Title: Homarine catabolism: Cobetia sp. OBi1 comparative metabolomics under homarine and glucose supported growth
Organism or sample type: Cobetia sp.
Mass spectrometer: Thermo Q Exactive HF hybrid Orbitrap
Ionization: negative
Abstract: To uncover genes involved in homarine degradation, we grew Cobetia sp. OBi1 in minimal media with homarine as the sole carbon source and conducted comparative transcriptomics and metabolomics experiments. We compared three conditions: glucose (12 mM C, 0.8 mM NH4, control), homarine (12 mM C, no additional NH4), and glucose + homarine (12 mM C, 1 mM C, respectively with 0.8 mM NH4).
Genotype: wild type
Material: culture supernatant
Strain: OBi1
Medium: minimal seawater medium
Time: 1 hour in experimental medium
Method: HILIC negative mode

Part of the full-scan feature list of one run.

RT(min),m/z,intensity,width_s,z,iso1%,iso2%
2.87,212.017,7.7e4,15,-,-,-
2.89,163.062,2.5e5,5,-,-,-
2.89,131.035,2.2e5,5,-,-,-
2.89,448.181,1.1e5,49,-,-,-
2.89,173.046,9.5e4,14,-,-,-
2.89,474.287,8.3e4,49,-,-,-
2.92,228.034,3.7e5,43,-,-,-
2.92,229.018,1.7e5,29,-,-,-
2.97,61.027,7.6e4,26,-,-,-
2.97,207.012,7.2e4,14,-,-,-
2.97,61.017,6.3e4,8,-,-,-
2.97,238.128,5.4e4,8,-,-,-
2.98,92.024,3.2e5,6,-,-,-
2.98,65.997,1.7e5,5,-,-,-
2.98,115.003,9.2e4,69,-,-,-
2.98,117.091,5.1e4,42,-,-,-
3.00,87.044,2.7e5,57,-,-,-
3.00,99.019,1.6e5,5,-,-,-
3.00,239.096,9.4e4,34,-,-,-
3.00,185.154,6.9e4,7,-,-,-
3.01,211.051,6.2e4,20,-,-,-
3.01,229.038,6.1e4,5,-,-,-
3.01,113.060,5.7e4,41,-,-,-
3.03,239.095,6.6e4,7,-,-,-
3.04,160.991,1.5e5,25,-,-,-
3.04,326.189,1.3e5,36,-,-,-
3.04,90.009,1.2e5,12,-,-,-
3.04,198.079,1.0e5,12,-,-,-
3.04,172.062,9.6e4,12,-,-,-
3.04,119.024,8.2e4,6,-,-,-
3.04,201.077,6.9e4,15,-,-,-
3.04,199.061,6.4e4,7,-,-,-
3.06,121.051,4.5e5,5,-,-,-
3.06,136.051,4.0e5,4,-,-,-
3.06,68.013,4.0e5,5,-,-,-
3.06,133.051,3.9e5,5,-,-,-
3.06,105.045,3.7e5,6,-,-,-
3.06,163.062,3.6e5,4,-,-,-
3.06,110.035,3.4e5,5,-,-,-
3.06,123.056,3.4e5,4,-,-,-
